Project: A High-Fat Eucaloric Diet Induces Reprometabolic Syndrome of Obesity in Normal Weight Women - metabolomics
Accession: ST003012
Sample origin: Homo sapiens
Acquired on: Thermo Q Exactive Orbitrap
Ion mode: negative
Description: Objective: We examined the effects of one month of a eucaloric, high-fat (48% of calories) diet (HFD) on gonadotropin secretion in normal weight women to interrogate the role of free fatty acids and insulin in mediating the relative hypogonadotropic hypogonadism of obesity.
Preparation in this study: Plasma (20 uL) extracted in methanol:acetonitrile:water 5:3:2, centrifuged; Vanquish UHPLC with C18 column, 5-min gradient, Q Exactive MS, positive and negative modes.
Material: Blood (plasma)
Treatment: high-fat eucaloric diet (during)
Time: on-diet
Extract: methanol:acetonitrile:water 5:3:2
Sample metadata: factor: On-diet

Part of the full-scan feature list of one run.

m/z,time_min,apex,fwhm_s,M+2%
118.926,0.05,9.9e4,2,-
172.965,0.10,1.2e4,7,-
115.002,0.11,1.4e4,6,-
131.035,0.13,1.3e4,5,-
118.926,0.14,1.2e5,15,-
131.035,0.16,1.3e4,2,-
80.000,0.16,1.4e4,19,-
131.035,0.19,1.5e4,5,-
172.965,0.23,1.3e4,13,-
115.002,0.26,1.4e4,2,-
116.923,0.30,2.9e4,23,-
116.924,0.33,3.6e4,4,-
166.956,0.34,1.2e4,10,-
115.002,0.35,1.3e4,5,-
118.926,0.36,1.3e5,9,-
83.026,0.37,1.4e4,7,-
94.982,0.37,2.3e4,14,-
116.924,0.40,3.1e4,4,-
116.923,0.46,3.5e4,7,-
369.983,0.46,3.7e5,1,-
693.015,0.48,3.2e5,1,-
696.512,0.48,2.6e5,1,-
694.013,0.48,2.6e5,1,-
368.985,0.48,1.7e5,2,-
161.960,0.48,1.7e5,2,-
522.507,0.48,1.5e5,2,-
87.001,0.48,1.2e5,2,-
445.969,0.48,9.8e4,2,-
640.094,0.48,4.4e5,4,-
299.009,0.48,3.6e5,2,-
687.526,0.48,3.5e5,2,-
259.014,0.48,2.9e5,2,-
687.027,0.48,2.5e5,2,-
230.982,0.48,1.4e5,2,-
420.010,0.48,1.4e5,2,-
370.980,0.48,7.4e4,2,-
677.541,0.49,4.0e5,1,-
290.005,0.49,2.0e5,3,-
515.018,0.49,1.5e5,3,-
86.751,0.49,1.4e5,3,-
362.998,0.49,1.2e5,1,-
75.228,0.49,8.2e4,1,-
87.250,0.49,5.6e4,2,-
678.539,0.49,3.8e5,1,-
522.007,0.49,2.1e5,2,-
375.036,0.49,2.0e5,4,-
202.987,0.49,2.0e5,2,-
217.003,0.49,1.9e5,1,-
681.038,0.49,1.7e5,3,-
345.025,0.49,1.5e5,4,-
188.971,0.49,1.2e5,1,-
642.094,0.49,7.6e4,3,-
668.055,0.50,4.1e5,3,-
123.543,0.50,3.7e5,3,-
82.258,0.50,1.6e5,4,-
337.021,0.50,1.0e5,4,-
244.001,0.50,9.9e4,3,-
183.993,0.50,9.5e4,4,-
88.039,0.50,4.4e5,1,-
327.015,0.50,4.3e5,3,-
299.020,0.50,3.8e5,3,-
175.495,0.50,3.6e5,3,-
305.063,0.50,3.6e5,2,-
271.025,0.50,2.6e5,3,-
354.994,0.50,2.5e5,5,-
256.001,0.50,2.4e5,3,-
172.008,0.50,2.2e5,3,-
214.025,0.50,2.2e5,4,-
311.020,0.50,2.1e5,4,-
680.040,0.50,2.0e5,4,-
257.008,0.50,1.6e5,4,-
298.012,0.50,1.4e5,2,-
257.022,0.50,1.3e5,2,-
73.231,0.50,1.1e5,2,-
112.039,0.50,1.0e5,9,-
353.996,0.51,4.0e5,4,-
321.042,0.51,3.0e5,2,-
951.159,0.51,2.3e5,3,-
969.132,0.51,2.0e5,3,-
361.020,0.51,1.7e5,4,-
316.993,0.51,1.3e5,3,-
332.027,0.51,1.3e5,3,-
69.014,0.51,1.1e5,2,-
125.986,0.51,8.9e4,2,-
641.091,0.51,3.6e5,4,-
211.987,0.51,2.3e5,3,-
171.076,0.51,2.3e5,3,-
167.009,0.51,2.3e5,3,-
352.015,0.51,2.3e5,3,-
169.977,0.51,2.1e5,3,-
387.036,0.51,1.9e5,3,-
356.993,0.51,1.9e5,5,-
229.984,0.51,1.8e5,4,-
254.994,0.51,1.7e5,3,-
129.066,0.51,1.7e5,3,-
247.057,0.51,1.6e5,2,-
97.967,0.51,1.6e5,2,-
176.495,0.51,1.4e5,4,-
268.055,0.52,4.1e5,2,-
273.073,0.52,4.0e5,3,-
100.039,0.52,3.3e5,3,-
231.062,0.52,3.1e5,5,-
330.095,0.52,3.1e5,3,-
102.018,0.52,2.8e5,6,-
176.992,0.52,2.5e5,2,-
444.970,0.52,2.3e5,2,-
140.002,0.52,2.2e5,3,-
212.959,0.52,2.1e5,3,-
130.050,0.52,1.9e5,3,-
263.010,0.52,1.8e5,3,-
269.010,0.52,1.7e5,3,-
98.963,0.52,1.5e5,2,-
87.031,0.52,1.3e5,3,-
563.116,0.52,1.3e5,2,-
141.066,0.52,4.3e5,3,-
173.008,0.52,4.1e5,2,-
411.020,0.52,2.7e5,2,-
194.927,0.52,2.3e5,2,-
311.037,0.52,1.9e5,2,-
935.182,0.52,1.8e5,2,-
283.043,0.52,1.8e5,2,-
144.029,0.52,1.6e5,3,-
175.003,0.52,1.4e5,2,-
719.095,0.52,1.4e5,2,-
332.038,0.52,1.3e5,3,-
651.581,0.52,1.1e5,2,-
661.065,0.53,4.0e5,3,87
486.061,0.53,3.2e5,3,-
496.046,0.53,2.9e5,3,-
173.056,0.53,2.7e5,2,-
545.105,0.53,1.8e5,4,-
152.046,0.53,1.8e5,7,-
391.009,0.53,1.6e5,3,-
627.113,0.53,1.6e5,1,-
658.055,0.53,1.3e5,1,-
166.061,0.53,1.0e5,5,-
130.032,0.53,4.0e5,3,-
122.035,0.53,3.3e5,7,-
757.044,0.53,2.5e5,3,-
229.083,0.53,2.1e5,3,-
172.027,0.53,1.6e5,3,-
386.977,0.53,1.6e5,2,-
741.066,0.53,1.4e5,1,-
155.045,0.53,1.4e5,3,-
775.016,0.53,1.3e5,2,-
190.035,0.53,1.1e5,2,-
169.061,0.53,1.1e5,5,-
170.832,0.54,3.2e5,3,-
207.014,0.54,3.1e5,5,-
378.019,0.54,3.0e5,2,-
88.987,0.54,2.5e5,9,-
402.954,0.54,2.4e5,2,-
174.946,0.54,2.0e5,3,-
131.001,0.54,1.8e5,4,-
172.830,0.54,1.8e5,2,-
168.835,0.54,1.6e5,3,-
194.936,0.54,1.3e5,2,-
404.951,0.54,1.2e5,1,-
206.860,0.54,1.0e5,2,-
367.005,0.54,1.0e5,3,-
444.982,0.55,4.2e5,2,-
148.863,0.55,3.4e5,3,-
772.009,0.55,1.9e5,2,-
727.980,0.55,1.1e5,3,-
692.006,0.55,1.1e5,2,-
524.983,0.55,7.0e4,2,-
206.869,0.56,3.6e5,2,-
208.867,0.56,2.8e5,2,-
194.946,0.56,2.6e5,3,-
368.985,0.56,2.3e5,4,-
176.935,0.56,1.6e5,2,-
445.979,0.56,1.4e5,3,-
149.011,0.56,1.2e5,4,-
161.841,0.56,1.1e5,3,-
159.844,0.56,8.3e4,2,-
184.942,0.56,6.9e4,4,-
377.956,0.56,4.4e5,4,-
351.013,0.56,3.6e5,4,-
227.984,0.56,2.7e5,4,-
108.918,0.56,2.4e5,3,-
217.083,0.56,2.4e5,6,-
200.973,0.56,1.9e5,3,-
407.990,0.56,1.5e5,2,-
98.973,0.56,1.5e5,4,-
441.972,0.56,1.3e5,3,-
395.967,0.56,1.2e5,3,-
116.003,0.56,1.2e5,3,-
357.994,0.56,1.0e5,3,-
370.980,0.56,8.3e4,3,-
386.989,0.56,8.0e4,2,-
118.000,0.56,7.0e4,2,-
117.029,0.56,4.9e4,4,-
85.999,0.57,4.4e5,4,-
342.988,0.57,4.3e5,4,-
246.982,0.57,4.1e5,2,-
329.483,0.57,3.4e5,2,-
256.016,0.57,2.9e5,4,-
185.949,0.57,2.7e5,5,-
74.939,0.57,2.0e5,3,-
156.983,0.57,1.6e5,4,-
193.035,0.57,1.6e5,3,-
375.985,0.57,1.5e5,3,-
383.486,0.57,1.5e5,2,-
360.993,0.57,1.3e5,2,-
275.481,0.57,9.9e4,1,-
124.990,0.57,9.8e4,3,-
224.007,0.57,8.3e4,3,-
458.996,0.57,7.3e4,1,-
366.008,0.57,6.1e4,3,-
397.964,0.57,5.7e4,2,-
250.976,0.57,4.3e5,2,-
300.005,0.57,4.3e5,4,-
354.986,0.57,4.0e5,2,-
123.948,0.57,4.0e5,2,-
125.945,0.57,3.9e5,2,-
356.983,0.57,3.5e5,3,-
355.985,0.57,3.5e5,2,-
299.986,0.57,3.4e5,2,-
328.485,0.57,3.3e5,2,-
330.482,0.57,3.3e5,2,-
462.990,0.57,3.1e5,2,-
290.993,0.57,3.0e5,3,-
409.986,0.57,2.7e5,2,-
432.975,0.57,2.4e5,3,-
464.986,0.57,2.3e5,2,-
305.977,0.57,2.3e5,2,-
340.000,0.57,2.2e5,4,-
106.921,0.57,2.2e5,3,-
226.976,0.57,2.1e5,5,-
331.481,0.57,2.0e5,2,-
515.993,0.57,1.9e5,1,-
415.949,0.57,1.8e5,2,-
358.979,0.57,1.8e5,2,-
382.485,0.57,1.7e5,2,-
201.802,0.57,1.7e5,2,-
411.983,0.57,1.7e5,2,-
461.992,0.57,1.7e5,2,-
327.486,0.57,1.6e5,2,-
490.490,0.57,1.6e5,2,-
489.491,0.57,1.5e5,2,-
434.972,0.57,1.4e5,3,-
351.977,0.57,1.3e5,3,-
485.978,0.57,1.3e5,3,-
417.946,0.57,1.2e5,2,-
517.990,0.57,1.2e5,2,-
437.486,0.57,1.2e5,1,-
786.975,0.57,1.2e5,3,-
487.975,0.57,1.1e5,2,-
491.489,0.57,1.1e5,2,-
384.484,0.57,1.0e5,2,-
208.934,0.57,1.0e5,3,-
421.481,0.57,9.0e4,2,-
408.988,0.57,8.8e4,2,-
513.996,0.57,8.2e4,2,-
190.038,0.57,7.8e4,3,-
222.010,0.57,6.9e4,2,-
292.991,0.57,5.3e4,1,-
724.975,0.58,3.2e5,4,36
209.030,0.58,2.6e5,5,-
160.061,0.58,2.4e5,3,-
463.988,0.58,2.1e5,1,-
460.993,0.58,2.0e5,2,-
760.951,0.58,2.0e5,3,-
180.859,0.58,1.8e5,3,-
252.974,0.58,1.7e5,2,-
762.949,0.58,1.5e5,3,-
91.965,0.58,1.5e5,3,-
192.889,0.58,1.5e5,2,-
177.859,0.58,1.2e5,3,-
171.040,0.58,1.2e5,4,-
173.081,0.58,1.1e5,3,-
176.858,0.58,9.3e4,3,-
466.983,0.58,9.0e4,2,-
110.916,0.58,7.4e4,2,-
210.931,0.58,6.6e4,3,-
295.005,0.58,6.3e4,2,-
182.031,0.58,1.7e5,2,-
190.892,0.58,1.6e5,2,-
349.006,0.58,1.6e5,2,-
156.924,0.58,1.5e5,3,-
178.858,0.58,1.5e5,3,-
148.051,0.58,1.4e5,6,-
200.931,0.58,1.3e5,2,-
189.040,0.58,1.3e5,2,-
174.860,0.58,1.0e5,3,-
168.831,0.58,9.1e4,3,-
170.056,0.58,7.5e4,4,-
152.001,0.58,6.9e4,3,-
150.030,0.58,6.0e4,4,-
122.974,0.58,5.5e4,3,-
151.050,0.58,5.2e4,3,-
173.842,0.58,4.9e4,2,-
154.868,0.59,3.7e5,2,-
165.040,0.59,2.9e5,3,-
157.862,0.59,2.8e5,2,-
111.019,0.59,2.6e5,6,-
130.050,0.59,2.4e5,2,-
176.836,0.59,2.3e5,2,-
156.865,0.59,2.1e5,3,-
403.950,0.59,2.1e5,2,-
129.029,0.59,1.9e5,7,-
96.921,0.59,1.8e5,3,-
180.999,0.59,1.7e5,2,-
151.873,0.59,1.6e5,3,-
335.982,0.59,1.6e5,2,-
286.026,0.59,1.5e5,2,-
167.996,0.59,1.4e5,3,-
463.954,0.59,1.3e5,3,-
198.934,0.59,1.1e5,2,-
126.030,0.59,1.1e5,6,-
139.025,0.59,8.9e4,2,-
96.019,0.59,8.8e4,2,-
366.985,0.59,8.7e4,2,-
293.993,0.59,8.5e4,4,-
201.051,0.59,8.0e4,5,-
163.061,0.59,7.9e4,3,-
176.981,0.59,7.4e4,2,-
175.839,0.59,7.1e4,1,-
80.024,0.59,4.9e4,2,-
166.012,0.59,4.5e5,1,-
548.000,0.59,4.0e5,1,-
195.051,0.59,3.7e5,4,-
69.008,0.59,3.3e5,3,-
206.031,0.59,3.3e5,1,-
112.998,0.59,3.2e5,2,-
125.034,0.59,3.1e5,6,-
84.008,0.59,3.1e5,7,-
266.947,0.59,2.8e5,1,-
95.024,0.59,2.7e5,4,-
107.024,0.59,2.6e5,3,-
199.010,0.59,2.6e5,1,-
165.836,0.59,2.5e5,2,-
73.028,0.59,2.4e5,3,-
688.997,0.59,2.3e5,3,-
108.019,0.59,2.2e5,4,-
201.025,0.59,2.1e5,2,-
124.014,0.59,2.1e5,2,-
137.872,0.59,2.0e5,1,-
437.918,0.59,1.7e5,1,-
140.045,0.59,1.6e5,6,-
96.008,0.59,1.5e5,8,-
90.018,0.59,1.5e5,2,-
264.998,0.59,1.4e5,1,-
369.984,0.59,1.4e5,3,-
141.029,0.59,1.2e5,5,-
138.030,0.59,1.2e5,5,-
100.003,0.59,1.1e5,6,-
110.023,0.59,1.1e5,4,-
710.979,0.59,1.1e5,2,-
139.870,0.59,1.1e5,1,-
112.014,0.59,1.1e5,2,-
123.019,0.59,1.0e5,6,-
443.921,0.59,1.0e5,2,-
172.993,0.59,9.5e4,1,-
152.936,0.59,9.1e4,2,-
139.001,0.59,8.6e4,1,-
693.004,0.59,7.5e4,2,-
319.008,0.59,7.4e4,3,-
118.040,0.59,7.3e4,3,-
112.003,0.59,6.4e4,4,-
150.887,0.59,6.2e4,4,-
84.019,0.59,6.0e4,4,-
118.013,0.59,5.6e4,2,-
132.055,0.59,5.0e4,4,-
133.049,0.60,4.6e5,2,-
132.899,0.60,3.4e5,2,-
98.965,0.60,2.8e5,2,-
137.891,0.60,2.7e5,2,-
127.000,0.60,2.5e5,2,-
187.009,0.60,2.0e5,2,-
110.035,0.60,1.9e5,6,-
134.035,0.60,1.8e5,7,-
99.924,0.60,1.6e5,2,-
234.976,0.60,1.4e5,1,-
165.004,0.60,1.2e5,1,-
73.969,0.60,1.1e5,1,-
121.039,0.60,1.1e5,6,-
142.050,0.60,1.1e5,2,-
172.946,0.60,9.7e4,2,-
118.898,0.60,9.2e4,3,-
127.039,0.60,8.9e4,2,-
189.087,0.60,7.6e4,2,-
126.018,0.60,7.2e4,4,-
65.997,0.60,7.2e4,2,-
97.003,0.60,7.1e4,6,-
138.889,0.60,6.8e4,1,-
220.960,0.60,5.2e4,2,-
100.998,0.60,3.8e5,2,-
112.984,0.60,3.2e5,2,-
312.109,0.60,3.2e5,1,-
177.033,0.60,3.0e5,1,-
168.029,0.60,2.6e5,1,-
220.028,0.60,2.0e5,1,-
150.889,0.60,1.6e5,2,-
124.039,0.60,1.5e5,1,-
383.987,0.60,1.1e5,1,-
204.981,0.60,8.9e4,1,-
213.879,0.60,8.0e4,3,-
318.016,0.60,7.7e4,3,-
90.008,0.60,5.1e4,2,-
